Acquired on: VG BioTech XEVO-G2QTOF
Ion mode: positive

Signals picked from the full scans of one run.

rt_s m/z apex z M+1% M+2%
505 514.318 1.6e2 - - -
505 358.671 1.2e2 - - -
505 516.340 5.1e2 - - -
505 91.503 2.2e2 - - -
505 509.225 1.6e2 - - -
505 149.930 1.5e2 - - -
506 516.327 3.9e2 - - -
506 358.164 3.1e2 - - -
506 488.299 2.2e2 - - -
506 223.985 1.4e2 - - -
506 297.243 1.7e2 - - -
507 90.505 3.4e2 - - -
507 694.414 2.2e2 - - -
507 283.167 2.3e2 - - -
507 546.320 1.5e2 - - -
507 279.234 2.7e2 - - -
507 469.247 2.0e2 - - -
508 135.080 1.9e2 - - -
508 190.953 1.4e2 - - -
510 417.241 8.2e2 1 43 -
510 470.287 6.5e2 - - -
510 436.250 3.3e2 - - -
511 499.333 3.5e2 - - -
511 484.307 2.7e2 - - -
511 499.311 2.0e2 - - -
511 287.626 6.9e2 - - -
511 491.226 4.4e2 - - -
511 500.318 2.2e2 - - -
511 970.576 1.8e2 - - -
511 451.249 1.7e2 - - -
511 270.648 1.6e2 - - -
511 1004.592 1.5e2 - - -
511 113.018 1.3e2 - - -
512 452.240 7.3e2 - - -
512 412.214 4.6e2 1 35 -
512 184.071 3.6e2 - - -
512 1035.638 3.3e2 - - -
512 546.284 3.1e2 2 58 -
512 493.271 3.0e2 - - -
512 485.301 2.6e2 - - -
